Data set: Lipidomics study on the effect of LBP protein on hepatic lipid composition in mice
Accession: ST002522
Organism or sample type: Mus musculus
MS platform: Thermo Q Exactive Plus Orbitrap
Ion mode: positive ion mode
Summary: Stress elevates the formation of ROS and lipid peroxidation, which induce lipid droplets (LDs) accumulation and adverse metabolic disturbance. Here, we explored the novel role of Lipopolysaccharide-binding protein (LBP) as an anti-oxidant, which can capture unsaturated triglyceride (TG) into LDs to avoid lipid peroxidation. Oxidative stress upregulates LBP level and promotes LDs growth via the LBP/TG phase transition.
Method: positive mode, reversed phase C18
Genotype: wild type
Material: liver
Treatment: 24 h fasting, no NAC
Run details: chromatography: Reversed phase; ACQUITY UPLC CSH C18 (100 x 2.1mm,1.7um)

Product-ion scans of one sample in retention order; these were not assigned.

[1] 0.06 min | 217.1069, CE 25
MAIN PEAKS [over 25%]: 111.044 / 155.070 / 173.081 / 217.105. OTHER PEAKS [up to 25%]: 80.948 / 83.049 / 89.060 / 101.060 / 119.086 / 124.080 / 129.054 / 147.116 / 199.096 / 205.146.

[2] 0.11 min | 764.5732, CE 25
MAIN PEAKS [over 25%]: 102.128. OTHER PEAKS [up to 25%]: 232.969 / 259.260 / 270.278 / 311.940 / 466.781 / 575.500 / 623.501 / 685.110.

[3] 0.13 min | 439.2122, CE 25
MAIN PEAKS [over 25%]: 88.112 / 102.128. OTHER PEAKS [up to 25%]: 123.990 / 301.237.

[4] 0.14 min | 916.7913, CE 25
MAIN PEAKS [over 25%]: 130.014 / 199.398 / 231.669.

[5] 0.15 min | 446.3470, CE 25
MAIN PEAKS [over 25%]: 77.082 / 144.895 / 231.284 / 267.139.

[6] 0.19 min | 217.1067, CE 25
MAIN PEAKS [over 25%]: 111.044 / 155.070 / 173.080 / 217.105. OTHER PEAKS [up to 25%]: 80.948 / 81.932 / 83.049 / 89.060 / 101.060 / 129.054 / 143.070 / 199.096.

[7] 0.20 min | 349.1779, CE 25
MAIN PEAKS [over 25%]: 87.449 / 102.128 / 200.801 / 210.603 / 229.645 / 349.180.

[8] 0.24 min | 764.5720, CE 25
MAIN PEAKS [over 25%]: 102.128. OTHER PEAKS [up to 25%]: 110.938 / 301.231 / 315.733 / 479.481 / 522.259 / 575.502 / 623.507 / 679.635.

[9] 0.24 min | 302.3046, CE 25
MAIN PEAKS [over 25%]: 302.304. OTHER PEAKS [up to 25%]: 150.090.

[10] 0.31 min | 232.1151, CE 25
MAIN PEAKS [over 25%]: 232.114. OTHER PEAKS [up to 25%]: 76.920 / 151.911 / 168.066 / 173.081 / 188.111 / 202.103.

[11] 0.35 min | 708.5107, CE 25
MAIN PEAKS [over 25%]: 495.264 / 551.327 / 607.390 / 663.451. OTHER PEAKS [up to 25%]: 150.049 / 377.876.

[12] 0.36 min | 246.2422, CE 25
MAIN PEAKS [over 25%]: 246.242. OTHER PEAKS [up to 25%]: 246.111 / 246.149 / 246.214.
